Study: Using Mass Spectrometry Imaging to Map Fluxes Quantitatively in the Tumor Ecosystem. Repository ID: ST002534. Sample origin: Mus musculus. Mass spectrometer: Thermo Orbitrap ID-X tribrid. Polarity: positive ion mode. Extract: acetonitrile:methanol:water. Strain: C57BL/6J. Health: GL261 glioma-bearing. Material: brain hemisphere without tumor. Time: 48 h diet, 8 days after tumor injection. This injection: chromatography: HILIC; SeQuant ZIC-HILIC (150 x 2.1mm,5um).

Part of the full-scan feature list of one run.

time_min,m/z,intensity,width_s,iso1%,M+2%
3.86,171.149,6.0e3,51,-,-
3.86,131.118,5.5e3,8,-,-
3.86,258.108,4.1e3,10,-,-
3.86,90.055,4.1e3,21,-,-
3.86,146.027,3.4e3,27,-,-
3.86,82.052,3.2e3,12,-,-
3.86,244.111,3.0e3,8,-,-
3.86,154.123,2.6e3,31,-,-
3.86,149.023,2.6e3,23,-,-
3.86,759.573,2.5e3,15,-,-
3.89,132.055,1.3e4,18,-,-
3.89,126.066,9.7e3,11,-,-
3.89,155.010,9.4e3,26,-,-
3.89,193.133,4.3e3,25,-,-
3.89,298.096,4.0e3,29,-,-
3.92,132.100,4.8e4,26,-,-
3.92,194.084,4.7e4,31,-,-
3.95,139.050,3.1e4,19,-,-
3.95,133.105,2.7e4,6,-,-
3.95,243.170,1.9e4,13,-,-
3.95,657.234,1.7e4,13,-,-
3.95,203.085,1.7e4,37,-,-
3.95,116.143,1.7e4,21,-,-
3.95,204.108,1.5e4,13,-,-
3.95,811.604,1.5e4,8,-,-
3.95,158.154,1.1e4,24,-,-
3.98,144.102,6.4e4,13,-,-
3.98,145.049,6.1e4,6,-,-
3.98,102.128,4.9e4,79,-,-
3.98,80.049,4.1e4,31,-,-
3.98,190.107,2.7e4,11,-,-
3.98,119.083,2.2e4,6,-,-
3.98,762.599,2.0e4,16,-,-
3.98,837.546,1.5e4,11,-,-
3.98,90.091,1.5e4,15,-,-
3.98,104.069,1.4e4,28,-,-
3.98,316.102,1.3e4,17,-,-
3.98,107.060,1.1e4,8,-,-
3.98,100.076,1.1e4,21,-,-
3.98,103.075,9.0e3,64,-,-
3.98,89.059,8.9e3,27,-,-
3.98,123.100,8.8e3,30,-,-
4.02,688.156,5.3e4,11,28,-
4.02,204.114,3.8e4,21,-,-
4.02,204.139,1.2e4,15,-,-
4.05,130.159,2.2e4,69,-,-
4.05,119.083,2.1e4,9,-,-
4.05,204.145,1.4e4,15,-,-
4.05,83.060,1.3e4,24,-,-
4.05,204.098,1.1e4,15,-,-
4.05,166.107,1.0e4,17,-,-
4.05,123.080,8.5e3,30,-,-
4.08,204.102,1.5e4,15,-,-
4.08,118.092,1.0e4,13,-,-
4.08,118.123,8.4e3,45,-,-
4.08,118.095,8.3e3,15,-,-
4.11,119.035,5.2e4,9,-,-
4.11,162.075,4.8e4,14,-,-
4.11,148.060,8.4e3,15,-,-
4.11,80.045,7.3e3,28,-,-
4.14,136.062,3.5e4,13,-,-
4.14,269.082,3.2e4,16,-,-
4.14,307.044,2.6e4,20,-,-
4.14,94.040,1.6e4,7,-,-
4.14,137.032,1.3e4,5,-,-
4.14,172.116,1.0e4,7,-,-
4.14,807.572,9.0e3,11,-,-
4.14,137.056,8.2e3,13,-,-
4.14,199.180,8.0e3,16,-,-
4.17,327.141,4.7e4,14,13,-
4.17,190.107,3.9e4,11,-,-
4.17,137.039,2.4e4,7,-,-
4.17,137.034,2.1e4,5,-,-
4.17,137.058,2.0e4,7,-,-
4.17,480.175,1.8e4,14,-,-
4.17,186.112,1.4e4,9,-,-
4.17,98.984,1.2e4,5,-,-
4.17,395.153,8.8e3,9,-,-
4.17,90.021,7.0e3,15,-,-
4.17,137.085,7.0e3,7,-,-
4.20,116.071,3.9e4,7,-,-
4.20,430.157,2.9e4,9,-,-
4.20,80.049,2.8e4,7,-,-
4.20,139.097,1.3e4,9,-,-
4.20,372.151,1.0e4,15,-,-
4.20,719.120,9.5e3,9,-,-
4.20,83.060,9.2e3,11,-,-
4.20,195.123,4.6e3,19,-,-
4.23,127.073,3.8e4,11,-,-
4.23,158.045,1.6e4,9,-,-
4.23,114.091,1.3e4,24,-,-
4.23,575.124,1.0e4,11,-,-
4.23,89.060,8.7e3,14,-,-
4.23,451.038,5.0e3,9,-,-
4.26,84.044,3.4e4,9,-,-
4.26,400.182,2.2e4,11,-,-
4.26,218.138,2.2e4,15,-,-
4.26,121.086,1.5e4,24,-,-
4.26,106.052,1.0e4,9,-,-
4.26,127.050,9.7e3,7,-,-
4.26,133.063,9.5e3,17,-,-
4.26,100.076,6.1e3,15,-,-
4.26,120.081,5.1e3,7,-,-
4.26,86.060,5.1e3,13,-,-
4.26,365.316,4.5e3,13,-,-
4.26,222.149,4.2e3,61,-,-
4.26,108.068,4.1e3,9,-,-
4.29,212.091,6.2e4,7,-,-
4.29,133.105,5.3e4,9,-,-
4.29,177.043,3.4e4,9,-,-
4.29,261.144,1.6e4,23,-,-
4.29,88.112,1.5e4,15,-,-
4.29,69.070,1.1e4,6,-,-
4.29,132.077,9.4e3,11,-,-
4.29,131.118,6.9e3,15,-,-
4.29,74.096,6.8e3,7,-,-
4.29,499.057,6.4e3,7,-,-
4.29,168.069,5.7e3,40,-,-
4.29,218.113,5.5e3,7,-,-
4.29,800.660,5.1e3,23,-,-
4.29,395.047,4.3e3,7,-,-
4.29,189.087,4.1e3,34,-,-
4.29,810.680,3.0e3,40,-,-
4.32,283.050,3.1e4,7,-,-
4.32,175.071,2.6e4,13,-,-
4.32,173.091,1.2e4,9,-,-
4.32,132.056,1.1e4,13,-,-
4.32,289.041,9.6e3,7,-,-
4.32,232.044,8.4e3,7,-,-
4.32,372.036,8.3e3,11,-,-
4.32,123.080,7.0e3,15,-,-
4.32,707.075,6.2e3,7,-,-
4.32,295.129,6.1e3,15,-,-
4.32,118.065,5.8e3,15,-,-
4.32,401.250,5.5e3,11,-,-
4.32,116.037,5.3e3,15,-,-
4.32,107.060,4.9e3,21,-,-
4.32,215.094,2.8e3,9,-,-
4.35,340.047,6.7e4,9,-,-
4.35,179.040,6.3e4,9,-,-
4.35,711.070,5.4e4,9,-,-
4.35,715.064,5.3e4,9,-,-
4.35,285.047,4.6e4,9,-,-
4.35,336.053,3.7e4,7,-,-
4.35,342.044,3.2e4,7,-,-
4.35,717.061,3.1e4,7,-,-
4.35,287.044,2.8e4,7,-,-
4.35,709.073,2.7e4,9,-,-
4.35,181.038,2.0e4,7,-,-
4.35,139.058,1.9e4,11,-,-
4.35,719.058,1.7e4,7,-,-
4.35,176.128,1.6e4,9,-,-
4.35,444.057,1.2e4,7,-,-
4.35,446.054,1.1e4,7,-,-
4.35,93.045,1.0e4,55,-,-
4.35,207.097,8.8e3,9,-,-
4.35,147.076,5.6e3,7,-,-
4.35,226.180,5.0e3,7,-,-
4.35,344.041,4.9e3,7,-,-
4.35,657.234,3.6e3,17,-,-
4.35,104.107,2.8e3,48,-,-
4.38,133.030,3.2e4,9,-,-
4.38,150.054,1.2e4,19,-,-
4.38,220.081,7.6e3,9,-,-
4.38,158.154,7.5e3,9,-,-
4.38,163.133,4.7e3,32,-,-
4.38,373.950,4.5e3,9,-,-
4.38,191.110,4.0e3,15,-,-
4.38,415.211,2.5e3,38,-,-
4.41,138.053,6.8e4,10,-,-
4.41,173.092,4.4e4,10,10,-
4.41,176.128,2.3e4,8,13,-
4.41,119.016,1.3e4,8,-,-
4.41,95.060,1.2e4,15,-,-
4.41,90.091,1.2e4,17,-,-
4.41,88.076,6.9e3,8,-,-
4.41,307.096,5.7e3,10,-,-
4.41,147.076,5.0e3,10,-,-
4.41,96.044,5.0e3,13,-,-
4.41,128.071,4.8e3,15,-,-
4.41,431.250,4.8e3,8,-,-
4.41,144.065,4.4e3,11,-,-
4.41,282.083,4.3e3,8,-,-
4.41,110.071,4.1e3,27,-,-
4.41,195.088,4.1e3,17,-,-
4.41,126.066,4.1e3,50,-,-
4.41,253.006,4.1e3,11,-,-
4.41,123.964,3.8e3,8,-,-
4.41,103.131,3.6e3,17,-,-
4.44,183.043,1.3e4,10,-,-
4.44,248.124,1.3e4,13,-,-
4.44,132.056,1.2e4,38,-,-
4.44,211.980,1.1e4,10,-,-
4.44,132.077,8.7e3,17,-,-
4.44,102.054,7.1e3,15,-,-
4.44,227.114,6.9e3,11,-,-
4.44,811.605,5.4e3,17,-,-
4.44,786.600,5.1e3,32,-,-
4.44,126.022,4.6e3,10,-,-
4.44,120.081,4.6e3,19,-,-
4.44,691.597,4.3e3,21,-,-
4.44,764.522,4.1e3,29,-,-
4.44,198.149,2.9e3,13,-,-
4.48,102.055,4.3e4,11,-,-
4.48,119.016,2.8e4,8,-,-
4.48,116.143,2.0e4,29,-,-
4.48,166.086,1.9e4,10,19,-
4.48,151.058,1.4e4,10,-,-
4.48,87.026,1.3e4,8,-,-
4.48,186.076,1.2e4,11,-,-
4.48,616.177,1.1e4,40,-,-
4.48,86.060,9.8e3,11,-,-
4.48,228.036,9.8e3,10,-,-
4.48,151.056,8.3e3,10,-,-
4.48,361.146,6.1e3,8,-,-
4.48,252.109,5.8e3,19,-,-
4.48,151.096,5.0e3,19,-,-
4.48,74.096,4.9e3,11,-,-
4.48,129.066,4.4e3,19,-,-
4.48,790.558,3.9e3,17,-,-
4.48,213.054,3.6e3,10,-,-
4.48,313.175,3.0e3,15,-,-
4.51,104.052,5.8e4,10,6,26
4.51,224.113,5.8e4,13,8,6
4.51,188.069,4.7e4,12,-,-
4.51,105.045,4.4e4,69,-,-
4.51,190.107,4.0e4,46,-,-
4.51,144.980,3.2e4,10,-,-
4.51,173.478,2.4e4,21,-,-
4.51,130.159,2.4e4,19,-,-
4.51,112.049,2.3e4,8,-,-
4.51,205.094,2.2e4,21,-,-
4.51,213.123,1.8e4,33,-,-
4.51,121.086,1.4e4,17,-,-
4.51,203.085,1.3e4,50,-,-
4.51,222.097,1.1e4,15,-,-
4.51,246.095,9.8e3,10,-,-
4.51,158.154,9.6e3,19,-,-
4.51,435.209,9.2e3,10,-,-
4.51,90.055,8.2e3,13,-,-
4.51,123.100,6.6e3,15,-,-
4.51,281.113,6.1e3,10,-,-
4.51,736.576,5.9e3,30,-,-
4.51,194.117,5.9e3,13,-,-
4.51,828.692,5.8e3,15,-,-
4.51,206.154,5.7e3,25,-,-
4.51,776.558,5.6e3,38,-,-
4.51,371.148,5.1e3,8,-,-
4.51,125.107,4.1e3,19,-,-
4.51,115.087,4.1e3,40,-,-
4.51,239.149,3.9e3,25,-,-
4.51,332.185,3.6e3,42,-,-
4.51,765.228,3.6e3,10,-,-
4.51,400.244,3.0e3,36,-,-
4.51,115.069,2.6e3,21,-,-
4.54,204.087,3.1e4,33,-,-
4.54,203.103,2.0e4,12,-,-
4.54,96.044,7.9e3,15,-,-
4.54,188.092,7.3e3,10,-,-
4.54,237.054,6.2e3,13,-,-
4.54,199.180,5.7e3,33,-,-
4.54,99.055,5.7e3,25,-,-
4.54,214.099,5.5e3,50,-,-
4.54,91.054,5.1e3,15,-,-
4.54,116.037,4.9e3,21,-,-
4.54,176.091,4.7e3,12,-,-
4.54,129.102,3.4e3,32,-,-
4.54,140.082,3.0e3,44,-,-
4.57,254.080,2.1e4,12,-,-
4.57,114.091,1.5e4,29,-,-
4.57,115.050,1.1e4,12,-,-
4.57,95.024,9.8e3,8,-,-
4.57,170.059,9.4e3,6,-,-
4.57,86.060,9.2e3,10,-,-
4.57,83.060,7.8e3,21,-,-
4.57,89.060,6.9e3,19,-,-
4.57,243.134,5.1e3,13,-,-
4.57,236.070,4.7e3,15,-,-
4.57,617.179,4.5e3,31,-,-
4.57,162.112,4.0e3,21,-,-
4.57,383.217,2.7e3,36,-,-
4.57,217.107,2.5e3,13,-,-
4.60,138.091,2.4e4,54,-,-
4.60,159.091,2.1e4,8,-,-
4.60,145.985,8.1e3,15,-,-
4.60,88.076,5.6e3,15,-,-
4.60,168.065,5.0e3,35,-,-
4.60,134.080,4.8e3,10,-,-
4.60,473.177,2.9e3,17,-,-
4.60,299.110,2.7e3,23,-,-
4.60,112.043,2.5e3,10,-,-
4.64,104.069,2.9e4,11,-,-
4.64,132.081,2.4e4,8,-,-
4.64,113.047,1.4e4,8,-,-
4.64,188.128,1.2e4,17,-,-
4.64,100.076,8.0e3,33,-,-
4.64,160.076,7.2e3,15,-,-
4.64,430.157,6.8e3,13,-,-
4.64,82.048,5.9e3,15,-,-
4.64,107.060,5.1e3,11,-,-
4.64,448.025,4.8e3,10,-,-
4.64,249.061,4.0e3,15,-,-
4.64,684.796,3.7e3,15,-,-
4.64,477.162,3.5e3,8,-,-
4.64,752.558,2.7e3,32,-,-
4.64,437.170,2.6e3,10,-,-
4.67,136.062,4.9e4,32,-,-
4.67,95.024,2.8e4,10,-,-
4.67,146.058,2.0e4,8,-,-
4.67,268.099,1.7e4,15,-,-
4.67,94.040,1.3e4,11,-,-
4.67,113.053,1.3e4,17,-,-
4.67,91.054,1.2e4,10,-,-
4.67,117.057,1.1e4,11,-,-
4.67,512.174,8.9e3,17,-,-
4.67,143.073,7.6e3,11,-,-
4.67,220.118,6.2e3,19,-,-
4.67,365.207,4.4e3,40,-,-
4.67,206.094,4.4e3,8,-,-
4.67,124.059,3.7e3,59,-,-
4.67,298.096,3.5e3,33,-,-
4.67,163.075,2.7e3,46,-,-
4.70,144.081,6.7e4,13,12,-
4.70,114.066,6.4e4,72,-,-
4.70,159.092,3.3e4,10,-,-
4.70,170.060,3.0e4,11,14,-
4.70,455.181,2.5e4,15,17,-
4.70,189.071,2.2e4,8,20,-
4.70,130.159,2.1e4,56,-,-
4.70,118.064,2.0e4,11,-,-
4.70,290.160,9.4e3,19,-,-
4.70,134.081,9.0e3,8,-,-
4.70,194.102,8.1e3,17,-,-
4.70,282.049,7.8e3,11,-,-
4.70,310.176,7.5e3,45,-,-
4.70,130.065,7.1e3,11,-,-
4.70,214.118,6.2e3,8,-,-
4.70,131.118,5.9e3,21,-,-
4.70,110.060,4.7e3,27,-,-
4.70,230.113,4.6e3,36,-,-
4.70,283.074,4.5e3,11,-,-
4.70,769.557,4.5e3,21,-,-
4.70,409.187,4.5e3,8,-,-
4.70,416.185,4.4e3,11,-,-
4.70,313.176,4.2e3,31,-,-
4.70,215.103,3.8e3,21,-,-
4.70,348.069,3.8e3,38,-,-
4.70,748.526,3.4e3,31,-,-
4.70,316.223,3.4e3,10,-,-
4.70,416.028,3.0e3,38,-,-
4.70,135.066,3.0e3,13,-,-
4.70,149.060,2.9e3,40,-,-
4.70,232.129,2.7e3,10,-,-
4.70,183.102,2.4e3,23,-,-
4.73,152.057,2.4e4,8,-,-
4.73,378.133,2.3e4,12,15,-
4.73,123.964,1.5e4,21,-,-
4.73,121.086,1.3e4,67,-,-
4.73,205.118,1.2e4,13,-,-
4.73,153.041,1.1e4,8,-,-
4.73,469.938,1.0e4,25,25,-
4.73,148.096,1.0e4,8,-,-
4.73,172.116,9.9e3,29,-,-
4.73,89.060,9.4e3,21,-,-
4.73,74.096,8.9e3,13,-,-
4.73,365.128,8.2e3,15,-,-
4.73,111.055,7.2e3,29,-,-
4.73,215.139,6.1e3,21,-,-
4.73,176.971,5.1e3,27,-,-
4.73,166.107,4.9e3,10,-,-
4.73,684.295,4.7e3,17,-,-
4.73,171.149,4.5e3,33,-,-
4.73,189.067,4.2e3,10,-,-
4.73,112.087,3.9e3,31,-,-
4.73,426.187,3.8e3,11,-,-
4.73,322.186,3.4e3,12,-,-
4.73,159.113,3.4e3,21,-,-
4.73,113.071,3.0e3,42,-,-
4.73,79.029,2.9e3,11,-,-
4.73,373.950,2.8e3,10,-,-
4.73,231.047,2.6e3,8,-,-
4.73,198.112,2.5e3,27,-,-
4.73,141.066,2.5e3,13,-,-
4.76,104.037,3.4e4,70,-,-
4.76,244.079,2.1e4,29,9,-
4.76,262.128,1.1e4,17,-,-
4.76,547.916,5.1e3,13,-,-
4.76,304.150,4.5e3,10,-,-
4.76,147.984,4.4e3,31,-,-
4.76,261.121,4.1e3,12,-,-
4.76,151.096,4.0e3,17,-,-
4.76,403.232,2.9e3,33,-,-
4.76,205.090,2.9e3,31,-,-
4.79,148.097,2.6e4,8,-,-
4.79,126.055,7.8e3,25,-,-
4.79,88.076,7.1e3,10,-,-
4.79,666.586,6.3e3,44,33,-
4.79,110.071,4.9e3,12,-,-
4.79,423.183,4.5e3,19,-,-
4.79,87.044,4.3e3,31,-,-
